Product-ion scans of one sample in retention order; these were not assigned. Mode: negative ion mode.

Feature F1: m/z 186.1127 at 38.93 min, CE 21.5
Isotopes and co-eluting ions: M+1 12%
99.9243   6.04;
125.0959   62.55;
142.8969   30.74;
146.0759   2.61;
158.8920   51.46;
186.1128   100.00

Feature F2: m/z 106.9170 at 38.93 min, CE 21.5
60.9698   9.94;
70.0042   17.52;
70.0076   100.00;
89.9239   34.89;
90.9216   10.21;
106.9170   68.95

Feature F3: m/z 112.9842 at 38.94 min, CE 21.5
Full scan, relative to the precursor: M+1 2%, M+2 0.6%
68.9942   100.00;
112.9842   8.68

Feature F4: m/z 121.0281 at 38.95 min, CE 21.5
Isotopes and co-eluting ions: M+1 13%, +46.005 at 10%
88.9473   4.90;
94.0285   5.66;
121.0281   100.00

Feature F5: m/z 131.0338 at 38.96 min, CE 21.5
70.9398   16.63;
85.0643   8.94;
87.0437   17.20;
98.9377   6.10;
99.9244   32.01;
113.9249   100.00;
131.0344   6.94

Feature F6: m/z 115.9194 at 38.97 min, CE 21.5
70.9398   1.12;
99.9243   11.57;
115.9194   100.00

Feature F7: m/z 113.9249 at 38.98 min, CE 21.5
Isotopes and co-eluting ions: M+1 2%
54.0348   0.66;
68.9943   11.00;
69.9976   8.48;
97.9300   11.49;
113.9249   100.00

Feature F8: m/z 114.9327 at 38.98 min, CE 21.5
68.9942   5.61;
71.0787   4.51;
97.9298   9.65;
99.9243   82.96;
114.9327   100.00

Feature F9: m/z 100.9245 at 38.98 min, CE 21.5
70.3222   5.93;
100.9246   100.00

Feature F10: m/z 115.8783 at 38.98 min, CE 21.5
70.0589   8.17;
99.9243   100.00;
115.8815   4.45

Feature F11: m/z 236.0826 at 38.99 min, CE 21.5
87.9239   15.41;
91.9301   41.19;
103.9187   44.48;
145.9302   19.65;
174.0087   25.10;
176.0241   79.20;
178.0398   100.00;
190.9271   13.13;
199.8513   12.28;
201.0140   11.91;
204.9397   24.30;
236.0829   41.92

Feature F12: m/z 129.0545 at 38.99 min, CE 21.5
59.0093   15.49;
71.0775   28.71;
71.0827   42.43;
71.0862   37.82;
84.9374   25.83;
84.9838   66.36;
85.0280   29.71;
99.9242   100.00;
100.9248   19.40;
129.0538   23.23

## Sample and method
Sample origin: Solanum lycopersicum
Instrument: Thermo Q Exactive Plus Orbitrap
Extract: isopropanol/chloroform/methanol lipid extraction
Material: roots
Strain: Moneymaker
Treatment: hypoxia (48 h waterlogging)
Method: C30 reversed phase, negative mode
Run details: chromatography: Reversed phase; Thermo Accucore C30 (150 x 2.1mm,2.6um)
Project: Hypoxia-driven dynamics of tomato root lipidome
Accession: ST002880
